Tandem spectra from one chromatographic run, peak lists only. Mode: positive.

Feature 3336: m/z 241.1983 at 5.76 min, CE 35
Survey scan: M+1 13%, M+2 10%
(59.031, 33)
(75.026, 741)
(75.881, 39)
(79.054, 34)
(81.070, 44)
(93.037, 1000)
(107.086, 42)
(115.057, 92)
(141.073, 61)
(199.996, 73)
(213.167, 65)
(218.007, 34)
(223.116, 54)
(238.004, 35)
(241.199, 355)

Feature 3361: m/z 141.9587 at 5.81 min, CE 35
(55.054, 889)
(56.942, 468)
(59.930, 512)
(60.044, 590)
(68.049, 597)
(68.955, 374)
(70.065, 365)
(71.060, 346)
(72.937, 462)
(79.054, 333)
(81.070, 566)
(83.085, 437)
(89.084, 319)
(96.044, 897)
(96.081, 326)
(97.040, 567)
(100.039, 418)
(100.051, 307)
(100.076, 436)
(113.964, 600)
(118.967, 1000)
(124.059, 415)

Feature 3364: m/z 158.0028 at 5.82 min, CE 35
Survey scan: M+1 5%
(55.054, 28)
(56.049, 20)
(60.986, 54)
(63.002, 19)
(67.054, 21)
(70.065, 47)
(78.997, 581)
(84.044, 17)
(87.044, 35)
(95.049, 18)
(95.086, 41)
(97.008, 1000)
(98.060, 27)
(102.091, 19)
(106.992, 840)
(112.076, 81)
(113.071, 23)
(113.107, 19)
(123.044, 24)
(125.003, 670)
(130.008, 28)
(150.957, 19)

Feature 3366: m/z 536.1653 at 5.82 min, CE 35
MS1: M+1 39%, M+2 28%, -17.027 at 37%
(73.047, 103)
(91.057, 60)
(149.045, 270)
(163.145, 27)
(167.055, 226)
(187.191, 25)
(221.084, 53)
(223.064, 53)
(225.043, 71)
(239.095, 79)
(281.052, 376)
(283.031, 75)
(299.062, 1000)
(314.370, 26)
(341.017, 32)
(344.977, 206)
(359.029, 98)
(415.038, 177)
(463.974, 24)
(503.108, 252)
(519.139, 103)
(536.166, 43)

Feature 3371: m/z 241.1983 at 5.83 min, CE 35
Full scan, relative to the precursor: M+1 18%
(56.902, 35)
(61.016, 40)
(61.020, 35)
(69.070, 37)
(75.026, 734)
(85.953, 35)
(93.037, 1000)
(95.085, 38)
(115.057, 72)
(116.053, 56)
(141.074, 45)
(151.894, 41)
(199.997, 49)
(213.167, 59)
(217.021, 35)
(223.115, 72)
(241.199, 388)

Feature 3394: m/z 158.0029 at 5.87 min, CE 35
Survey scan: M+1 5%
(60.986, 69)
(63.002, 22)
(64.003, 17)
(67.054, 15)
(69.070, 20)
(70.065, 42)
(72.044, 26)
(78.997, 602)
(84.044, 23)
(87.044, 39)
(87.092, 17)
(88.981, 18)
(95.085, 33)
(97.008, 1000)
(98.060, 36)
(106.992, 914)
(112.076, 70)
(125.003, 712)
(130.008, 18)
(140.071, 25)
(148.018, 24)
(158.003, 47)

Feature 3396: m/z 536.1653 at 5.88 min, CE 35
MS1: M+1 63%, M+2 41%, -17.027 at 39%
(73.047, 78)
(76.052, 26)
(91.057, 65)
(149.045, 257)
(167.055, 173)
(221.084, 62)
(223.065, 52)
(225.043, 37)
(238.911, 22)
(239.095, 31)
(281.051, 322)
(283.031, 66)
(299.062, 1000)
(326.966, 35)
(341.018, 32)
(344.977, 187)
(359.029, 97)
(410.060, 26)
(415.037, 173)
(503.108, 297)
(519.140, 108)
(536.166, 34)

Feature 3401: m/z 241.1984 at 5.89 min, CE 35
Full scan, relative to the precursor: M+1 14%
(75.026, 864)
(93.037, 1000)
(93.070, 52)
(98.962, 41)
(115.057, 56)
(137.847, 33)
(140.904, 33)
(141.073, 57)
(143.918, 40)
(199.997, 69)
(213.168, 85)
(223.115, 60)
(241.199, 423)

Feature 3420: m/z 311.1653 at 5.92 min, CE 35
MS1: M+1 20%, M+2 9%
(65.070, 24)
(108.143, 27)
(154.964, 31)
(311.165, 1000)

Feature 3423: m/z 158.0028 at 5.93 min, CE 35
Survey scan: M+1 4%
(60.986, 51)
(67.054, 18)
(70.065, 32)
(78.997, 337)
(84.044, 19)
(87.044, 33)
(95.049, 17)
(95.086, 32)
(97.008, 1000)
(102.013, 14)
(102.092, 17)
(106.992, 417)
(112.076, 52)
(112.113, 15)
(120.024, 58)
(125.003, 675)
(130.008, 31)
(130.106, 18)
(134.987, 15)
(140.071, 17)
(148.019, 23)
(158.003, 16)

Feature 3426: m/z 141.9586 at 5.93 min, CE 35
(55.054, 712)
(59.930, 293)
(60.044, 620)
(68.049, 302)
(69.033, 372)
(69.070, 394)
(72.937, 293)
(81.070, 351)
(96.044, 606)
(96.081, 457)
(96.089, 304)
(97.039, 358)
(97.065, 299)
(98.060, 454)
(100.076, 415)
(100.087, 295)
(100.112, 510)
(113.095, 303)
(113.963, 446)
(118.967, 1000)
(124.039, 631)
(124.058, 487)

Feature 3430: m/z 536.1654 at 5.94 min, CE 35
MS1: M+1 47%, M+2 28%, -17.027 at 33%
(73.047, 95)
(91.057, 70)
(112.994, 24)
(149.045, 268)
(167.055, 172)
(221.085, 69)
(223.064, 79)
(225.043, 38)
(239.095, 70)
(281.051, 333)
(283.031, 77)
(299.062, 1000)
(326.968, 26)
(344.977, 263)
(359.028, 130)
(399.097, 29)
(415.037, 232)
(482.529, 26)
(503.108, 315)
(519.139, 78)
(536.168, 54)

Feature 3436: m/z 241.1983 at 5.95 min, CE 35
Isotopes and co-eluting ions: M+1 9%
(75.026, 804)
(81.070, 37)
(83.951, 33)
(84.980, 34)
(89.042, 34)
(93.037, 1000)
(109.063, 37)
(115.057, 70)
(116.053, 55)
(123.001, 34)
(129.073, 45)
(179.089, 44)
(199.996, 42)
(205.800, 34)
(213.167, 86)
(223.115, 66)
(241.199, 375)

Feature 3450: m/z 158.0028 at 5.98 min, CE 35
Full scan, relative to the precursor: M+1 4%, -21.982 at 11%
(55.054, 19)
(58.065, 28)
(60.986, 73)
(61.981, 16)
(63.002, 29)
(70.065, 21)
(72.044, 20)
(78.997, 559)
(84.044, 30)
(87.044, 41)
(87.092, 20)
(95.086, 38)
(97.007, 1000)
(102.092, 26)
(106.992, 840)
(112.076, 93)
(125.003, 633)
(130.008, 20)
(140.873, 20)
(141.102, 25)
(151.900, 21)
(158.003, 33)

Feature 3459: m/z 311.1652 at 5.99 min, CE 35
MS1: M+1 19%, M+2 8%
(61.021, 21)
(61.899, 27)
(311.165, 1000)

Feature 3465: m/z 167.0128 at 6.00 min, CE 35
(56.965, 111)
(67.054, 12)
(79.054, 48)
(81.033, 14)
(81.070, 15)
(84.960, 1000)
(91.054, 18)
(93.070, 31)
(94.073, 13)
(95.049, 21)
(102.970, 143)
(104.058, 103)
(105.070, 11)
(107.061, 11)
(107.086, 46)
(109.065, 32)
(120.981, 24)
(121.084, 522)
(123.081, 19)
(125.986, 31)
(143.997, 22)
(149.096, 29)

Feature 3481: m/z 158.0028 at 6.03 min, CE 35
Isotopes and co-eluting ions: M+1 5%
(57.070, 21)
(58.065, 27)
(60.986, 102)
(63.002, 26)
(70.065, 46)
(72.044, 45)
(78.997, 571)
(84.044, 37)
(84.081, 19)
(87.044, 41)
(95.085, 35)
(97.007, 1000)
(102.091, 26)
(106.992, 865)
(109.039, 21)
(112.076, 112)
(120.023, 21)
(125.003, 636)
(130.008, 39)
(140.070, 23)
(154.804, 22)
(158.003, 22)

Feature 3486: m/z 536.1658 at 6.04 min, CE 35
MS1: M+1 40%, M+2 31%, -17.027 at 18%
(73.047, 85)
(91.057, 103)
(116.072, 26)
(149.045, 306)
(167.055, 223)
(221.085, 48)
(223.063, 52)
(225.043, 73)
(239.095, 72)
(281.051, 343)
(283.031, 76)
(299.062, 1000)
(315.663, 27)
(322.824, 25)
(326.966, 28)
(341.019, 35)
(344.977, 195)
(359.028, 78)
(415.037, 193)
(503.108, 304)
(519.138, 80)
(536.166, 75)

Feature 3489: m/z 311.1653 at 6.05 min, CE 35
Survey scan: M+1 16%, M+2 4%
(78.881, 17)
(98.877, 18)
(110.090, 17)
(237.900, 19)
(247.067, 32)
(293.153, 30)
(311.165, 1000)

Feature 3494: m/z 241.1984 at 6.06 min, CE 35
(75.026, 788)
(79.054, 38)
(81.033, 42)
(93.037, 1000)
(93.070, 61)
(94.950, 32)
(107.086, 43)
(115.057, 104)
(116.052, 44)
(121.101, 42)
(199.997, 62)
(223.115, 96)
(227.197, 37)
(241.199, 373)

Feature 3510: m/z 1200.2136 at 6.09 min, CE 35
(178.284, 957)
(244.094, 994)
(357.142, 639)
(1109.544, 623)
(1158.568, 679)
(1165.326, 929)
(1165.576, 1000)
(1165.829, 630)
(1166.080, 994)
(1197.160, 767)

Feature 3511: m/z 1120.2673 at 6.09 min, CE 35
(244.094, 1000)
(319.198, 629)
(357.142, 729)
(470.227, 587)
(709.340, 760)
(955.480, 605)
(1084.521, 718)
(1109.544, 679)
(1115.409, 582)
(1116.036, 547)
(1116.203, 664)
(1117.411, 619)
(1118.038, 602)
(1118.199, 565)
(1118.399, 602)

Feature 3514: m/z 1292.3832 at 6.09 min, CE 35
(178.285, 864)
(244.093, 613)
(1165.577, 453)
(1165.828, 475)
(1206.586, 561)
(1206.787, 745)
(1206.985, 1000)
(1207.183, 736)
(1207.583, 473)
(1247.110, 429)
(1247.360, 520)
(1247.615, 424)
(1247.863, 425)
(1286.615, 473)
(1289.095, 438)

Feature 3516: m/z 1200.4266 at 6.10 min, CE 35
(244.094, 1000)
(357.142, 592)
(1165.327, 830)
(1165.577, 742)
(1165.828, 683)
(1166.078, 639)
(1196.458, 646)

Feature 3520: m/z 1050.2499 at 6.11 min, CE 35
(178.283, 455)
(244.094, 250)
(319.199, 123)
(357.142, 128)
(470.226, 147)
(709.341, 139)
(808.408, 132)
(955.478, 182)
(1001.382, 118)
(1022.501, 152)
(1043.061, 121)
(1043.312, 126)
(1044.627, 147)
(1046.373, 148)
(1046.805, 129)
(1047.624, 147)
(1048.274, 115)
(1050.252, 1000)

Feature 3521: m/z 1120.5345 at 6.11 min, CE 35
(178.287, 614)
(244.093, 1000)
(319.198, 662)
(357.142, 948)
(470.226, 554)
(709.339, 569)
(955.476, 691)
(972.079, 544)
(1084.517, 686)
(1115.399, 624)
(1115.592, 602)
(1116.347, 662)
(1117.132, 993)
(1118.323, 555)

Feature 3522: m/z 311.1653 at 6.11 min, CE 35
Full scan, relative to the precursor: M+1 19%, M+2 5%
(184.876, 12)
(256.092, 13)
(293.155, 27)
(311.165, 1000)

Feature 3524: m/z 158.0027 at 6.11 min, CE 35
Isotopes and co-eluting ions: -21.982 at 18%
(60.986, 61)
(63.955, 16)
(70.065, 30)
(72.044, 25)
(78.997, 333)
(84.044, 38)
(87.044, 40)
(93.037, 23)
(97.008, 1000)
(98.060, 26)
(99.056, 16)
(102.092, 22)
(106.992, 567)
(112.076, 81)
(112.112, 26)
(115.054, 22)
(120.024, 55)
(125.003, 792)
(130.008, 39)
(148.019, 57)
(158.003, 24)

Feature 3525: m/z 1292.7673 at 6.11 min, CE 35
(178.283, 971)
(244.094, 409)
(1109.542, 367)
(1165.577, 421)
(1206.585, 428)
(1206.782, 688)
(1206.986, 776)
(1207.185, 1000)
(1207.386, 647)
(1247.111, 405)
(1247.361, 493)
(1247.614, 628)
(1285.517, 401)
(1290.070, 416)
(1290.398, 381)
(1291.093, 352)

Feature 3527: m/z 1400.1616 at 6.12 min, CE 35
(244.093, 411)
(1206.584, 516)
(1206.786, 651)
(1206.984, 895)
(1207.187, 977)
(1207.385, 598)
(1207.584, 510)
(1247.613, 386)
(1265.374, 345)
(1297.129, 627)
(1297.382, 340)
(1297.633, 512)
(1297.886, 482)
(1325.654, 475)
(1326.157, 429)
(1357.922, 364)
(1386.428, 365)
(1386.670, 631)
(1393.840, 406)
(1395.276, 360)
(1396.227, 392)
(1400.176, 1000)

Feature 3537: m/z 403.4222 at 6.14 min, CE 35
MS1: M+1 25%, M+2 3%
(142.159, 273)
(146.154, 11)
(184.206, 16)
(202.217, 1000)

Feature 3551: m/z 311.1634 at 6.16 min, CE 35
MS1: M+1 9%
(136.061, 15)
(137.065, 15)
(161.925, 10)
(222.878, 12)
(247.068, 12)
(286.923, 10)
(293.155, 29)
(311.165, 1000)

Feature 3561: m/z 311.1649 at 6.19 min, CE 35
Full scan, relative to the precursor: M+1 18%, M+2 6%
(87.993, 12)
(93.094, 11)
(136.062, 14)
(167.979, 10)
(293.155, 24)
(311.165, 1000)

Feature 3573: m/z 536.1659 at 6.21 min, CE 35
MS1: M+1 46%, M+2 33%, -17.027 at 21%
(73.047, 103)
(91.057, 78)
(149.045, 268)
(153.012, 23)
(167.055, 143)
(221.085, 48)
(223.065, 48)
(225.043, 65)
(239.095, 39)
(281.051, 364)
(283.031, 52)
(299.062, 1000)
(319.961, 22)
(326.966, 24)
(344.977, 158)
(359.029, 84)
(399.007, 23)
(415.037, 204)
(460.358, 22)
(503.109, 267)
(519.139, 91)
(536.165, 54)

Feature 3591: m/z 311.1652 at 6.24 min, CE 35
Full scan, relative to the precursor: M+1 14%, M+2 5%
(93.863, 11)
(123.041, 11)
(247.067, 20)
(279.707, 8)
(288.929, 10)
(293.154, 25)
(311.165, 1000)

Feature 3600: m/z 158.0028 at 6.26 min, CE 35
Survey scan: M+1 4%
(58.065, 29)
(60.986, 55)
(67.054, 23)
(70.065, 39)
(72.901, 15)
(78.997, 294)
(84.044, 28)
(87.044, 41)
(93.037, 37)
(97.007, 1000)
(102.013, 31)
(102.091, 22)
(106.992, 483)
(112.076, 58)
(112.112, 23)
(112.938, 18)
(120.024, 74)
(125.002, 615)
(130.008, 49)
(148.019, 43)

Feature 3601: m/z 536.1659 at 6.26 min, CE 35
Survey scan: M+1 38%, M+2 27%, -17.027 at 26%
(73.047, 113)
(91.057, 72)
(121.049, 23)
(149.045, 299)
(160.082, 21)
(167.055, 208)
(221.085, 61)
(225.043, 72)
(239.095, 35)
(281.051, 352)
(283.031, 72)
(297.083, 34)
(299.062, 1000)
(306.302, 26)
(344.977, 223)
(359.029, 89)
(412.253, 25)
(415.038, 195)
(446.115, 25)
(500.127, 27)
(503.109, 243)
(519.140, 101)

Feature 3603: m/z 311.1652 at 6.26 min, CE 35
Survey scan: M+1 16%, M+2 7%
(63.916, 427)
(74.974, 429)
(75.026, 577)
(174.900, 786)
(192.911, 741)
(211.085, 487)
(248.901, 1000)
(268.959, 488)
(295.171, 765)

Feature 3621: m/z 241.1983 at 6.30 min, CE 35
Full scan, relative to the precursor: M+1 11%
(59.031, 39)
(62.990, 53)
(68.098, 32)
(75.026, 716)
(82.022, 31)
(91.054, 33)
(93.037, 1000)
(95.086, 43)
(107.085, 55)
(115.057, 84)
(117.037, 37)
(119.052, 40)
(141.171, 33)
(149.096, 32)
(199.997, 52)
(213.167, 95)
(224.088, 35)
(241.199, 358)

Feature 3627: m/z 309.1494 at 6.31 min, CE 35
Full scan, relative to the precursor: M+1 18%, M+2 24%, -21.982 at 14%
(66.930, 26)
(84.931, 22)
(91.010, 23)
(102.956, 22)
(170.047, 26)
(185.893, 24)
(222.209, 26)
(309.150, 1000)

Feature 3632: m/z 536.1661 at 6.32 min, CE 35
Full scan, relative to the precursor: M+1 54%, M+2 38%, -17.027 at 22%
(73.047, 93)
(91.057, 59)
(149.045, 296)
(167.055, 217)
(184.074, 27)
(221.085, 57)
(223.064, 64)
(225.043, 54)
(239.096, 45)
(267.000, 29)
(281.051, 371)
(283.030, 73)
(297.083, 25)
(299.062, 1000)
(344.977, 230)
(346.898, 25)
(359.029, 70)
(399.006, 29)
(415.038, 190)
(503.108, 196)
(519.139, 89)
(536.167, 46)

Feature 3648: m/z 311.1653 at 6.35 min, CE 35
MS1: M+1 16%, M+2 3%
(84.960, 589)
(131.175, 518)
(174.900, 544)
(248.900, 783)
(295.171, 1000)

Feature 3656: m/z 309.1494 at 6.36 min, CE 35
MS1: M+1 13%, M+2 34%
(102.898, 22)
(104.022, 20)
(108.086, 22)
(198.793, 20)
(309.150, 1000)

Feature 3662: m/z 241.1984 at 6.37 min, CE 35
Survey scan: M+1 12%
(59.031, 53)
(75.026, 807)
(81.070, 38)
(93.037, 1000)
(93.070, 35)
(95.086, 38)
(95.910, 38)
(102.860, 33)
(115.057, 47)
(116.052, 42)
(121.101, 36)
(138.048, 48)
(199.996, 86)
(213.168, 74)
(216.109, 36)
(223.116, 62)
(232.225, 39)
(241.199, 465)

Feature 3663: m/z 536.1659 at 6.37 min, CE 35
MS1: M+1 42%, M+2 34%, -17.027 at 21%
(73.047, 92)
(73.049, 24)
(91.057, 66)
(149.045, 290)
(167.055, 198)
(221.085, 63)
(223.064, 25)
(225.043, 81)
(239.096, 63)
(281.051, 345)
(283.031, 77)
(299.062, 1000)
(326.965, 30)
(341.017, 26)
(344.977, 206)
(359.029, 69)
(415.038, 170)
(434.807, 26)
(437.469, 26)
(503.109, 232)
(519.139, 77)
(536.165, 61)

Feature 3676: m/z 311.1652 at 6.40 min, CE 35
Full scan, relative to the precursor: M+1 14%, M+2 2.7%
(81.904, 7)
(82.079, 8)
(118.917, 8)
(123.042, 15)
(136.062, 17)
(139.938, 8)
(169.003, 7)
(195.099, 21)
(200.818, 8)
(213.121, 9)
(265.775, 8)
(293.155, 17)
(311.165, 1000)

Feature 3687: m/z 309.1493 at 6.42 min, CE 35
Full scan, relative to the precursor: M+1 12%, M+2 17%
(71.039, 18)
(80.948, 20)
(92.894, 17)
(140.138, 19)
(191.169, 17)
(191.951, 18)
(205.179, 18)
(209.256, 24)
(263.905, 31)
(286.921, 20)
(297.262, 20)
(303.694, 21)
(309.150, 1000)

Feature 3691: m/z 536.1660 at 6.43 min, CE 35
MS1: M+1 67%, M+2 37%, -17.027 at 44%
(73.047, 98)
(91.057, 72)
(149.045, 252)
(167.055, 160)
(188.890, 23)
(203.089, 23)
(221.085, 54)
(223.064, 41)
(225.043, 62)
(239.095, 56)
(281.051, 312)
(283.031, 68)
(299.062, 1000)
(341.019, 31)
(344.977, 177)
(359.029, 84)
(382.119, 24)
(393.897, 24)
(415.037, 232)
(503.108, 262)
(519.139, 75)
(536.167, 52)

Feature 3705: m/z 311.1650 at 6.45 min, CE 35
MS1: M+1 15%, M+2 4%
(75.026, 7)
(123.042, 7)
(139.075, 8)
(186.944, 8)
(223.976, 7)
(293.156, 14)
(293.174, 7)
(311.165, 1000)

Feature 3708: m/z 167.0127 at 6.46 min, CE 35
(56.965, 124)
(79.054, 34)
(81.070, 17)
(84.960, 1000)
(91.054, 20)
(93.070, 26)
(94.073, 18)
(95.049, 15)
(102.948, 11)
(102.970, 170)
(104.058, 92)
(105.070, 12)
(107.060, 11)
(107.086, 35)
(109.065, 26)
(120.981, 35)
(121.084, 428)
(125.071, 13)
(125.986, 44)
(143.997, 21)
(149.070, 11)
(149.096, 25)

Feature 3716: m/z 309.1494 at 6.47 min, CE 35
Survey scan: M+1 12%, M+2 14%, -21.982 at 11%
(61.684, 16)
(63.463, 17)
(65.450, 15)
(98.311, 15)
(108.554, 16)
(108.637, 15)
(178.280, 34)
(178.289, 32)
(197.712, 14)
(206.117, 15)
(206.367, 15)
(249.344, 17)
(278.749, 15)
(309.150, 1000)

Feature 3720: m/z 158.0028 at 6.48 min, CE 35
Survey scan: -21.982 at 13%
(58.029, 26)
(58.065, 49)
(60.986, 51)
(70.065, 35)
(78.997, 305)
(84.044, 40)
(87.044, 31)
(87.092, 26)
(93.037, 56)
(94.036, 27)
(97.008, 1000)
(102.091, 27)
(106.992, 465)
(112.076, 91)
(114.906, 27)
(120.024, 90)
(125.003, 807)
(130.008, 54)
(136.080, 26)
(140.071, 26)
(148.019, 52)
(158.003, 26)

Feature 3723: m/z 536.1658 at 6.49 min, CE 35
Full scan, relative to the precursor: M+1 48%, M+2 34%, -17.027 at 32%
(73.047, 94)
(91.057, 56)
(141.911, 26)
(149.045, 301)
(167.055, 199)
(213.128, 30)
(221.085, 48)
(223.064, 57)
(225.043, 70)
(239.095, 57)
(241.135, 29)
(281.051, 331)
(283.031, 91)
(299.062, 1000)
(326.966, 39)
(344.977, 229)
(359.029, 120)
(406.845, 26)
(415.037, 193)
(503.108, 291)
(519.139, 91)
(536.165, 60)

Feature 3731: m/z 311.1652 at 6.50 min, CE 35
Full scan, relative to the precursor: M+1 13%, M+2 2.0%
(123.042, 17)
(136.062, 13)
(225.969, 7)
(226.013, 9)
(237.109, 14)
(239.835, 8)
(291.067, 7)
(293.155, 23)
(305.098, 7)
(311.165, 1000)

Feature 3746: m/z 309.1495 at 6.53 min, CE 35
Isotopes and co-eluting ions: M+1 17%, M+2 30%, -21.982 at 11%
(80.948, 17)
(263.905, 18)
(287.048, 15)
(292.972, 16)
(309.150, 1000)

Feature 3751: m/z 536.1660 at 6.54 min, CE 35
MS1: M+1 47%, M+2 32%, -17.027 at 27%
(73.047, 88)
(91.057, 55)
(100.004, 20)
(149.045, 246)
(155.900, 21)
(167.055, 163)
(221.084, 54)
(223.064, 43)
(225.044, 55)
(239.095, 51)
(281.051, 297)
(283.030, 68)
(299.062, 1000)
(304.339, 25)
(341.018, 30)
(344.977, 202)
(359.029, 82)
(415.037, 178)
(503.109, 264)
(519.086, 20)
(519.140, 97)
(536.164, 30)

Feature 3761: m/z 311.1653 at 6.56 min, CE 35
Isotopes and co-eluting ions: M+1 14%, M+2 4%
(106.097, 11)
(129.095, 8)
(137.058, 10)
(137.065, 10)
(275.182, 8)
(293.155, 29)
(311.165, 1000)

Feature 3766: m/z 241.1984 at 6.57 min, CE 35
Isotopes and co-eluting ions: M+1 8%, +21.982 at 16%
(69.897, 32)
(75.026, 757)
(81.033, 59)
(81.070, 30)
(93.037, 1000)
(95.085, 44)
(115.057, 97)
(116.053, 39)
(159.843, 32)
(213.167, 70)
(241.199, 425)

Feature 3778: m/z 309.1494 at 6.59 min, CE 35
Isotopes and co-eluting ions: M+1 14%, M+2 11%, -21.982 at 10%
(60.697, 19)
(67.610, 14)
(95.551, 14)
(100.558, 14)
(149.558, 13)
(149.582, 16)
(149.590, 14)
(149.598, 23)
(149.606, 46)
(149.615, 69)
(149.624, 80)
(149.633, 57)
(149.641, 28)
(149.649, 20)
(151.399, 14)
(178.284, 27)
(309.150, 1000)

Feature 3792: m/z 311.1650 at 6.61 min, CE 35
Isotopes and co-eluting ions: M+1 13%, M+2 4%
(80.013, 9)
(123.042, 12)
(128.883, 9)
(136.062, 15)
(137.058, 10)
(137.065, 11)
(154.851, 10)
(237.110, 10)
(293.155, 26)
(311.165, 1000)

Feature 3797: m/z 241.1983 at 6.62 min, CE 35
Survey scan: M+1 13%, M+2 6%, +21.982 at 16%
(65.096, 30)
(65.936, 35)
(69.070, 32)
(75.026, 766)
(87.938, 35)
(93.037, 1000)
(105.929, 30)
(109.101, 42)
(115.057, 83)
(116.053, 64)
(119.052, 38)
(121.102, 33)
(129.073, 37)
(136.032, 31)
(199.997, 52)
(213.167, 60)
(223.115, 51)
(241.199, 418)

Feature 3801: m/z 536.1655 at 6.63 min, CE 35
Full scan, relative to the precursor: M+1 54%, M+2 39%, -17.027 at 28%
(73.047, 74)
(91.057, 64)
(149.045, 229)
(167.055, 159)
(221.084, 83)
(225.043, 47)
(239.095, 32)
(281.051, 346)
(283.030, 58)
(299.062, 1000)
(325.992, 23)
(326.966, 25)
(344.977, 214)
(353.208, 21)
(359.029, 79)
(370.172, 21)
(415.037, 178)
(426.911, 22)
(434.107, 24)
(503.108, 278)
(519.138, 99)
(536.166, 37)

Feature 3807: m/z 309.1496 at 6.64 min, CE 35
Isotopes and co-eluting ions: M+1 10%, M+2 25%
(68.916, 12)
(83.907, 14)
(99.102, 12)
(119.085, 13)
(120.115, 13)
(301.156, 15)
(309.150, 1000)

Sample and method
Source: Homo sapiens
MS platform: Thermo Orbitrap Fusion Lumos Tribrid
Sample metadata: material: pre-infusion CD19 CAR-T cells; method: reversed-phase positive mode; clinical group: leukemia; sample source: CAR-T cells; outcome: Short term responders
Project: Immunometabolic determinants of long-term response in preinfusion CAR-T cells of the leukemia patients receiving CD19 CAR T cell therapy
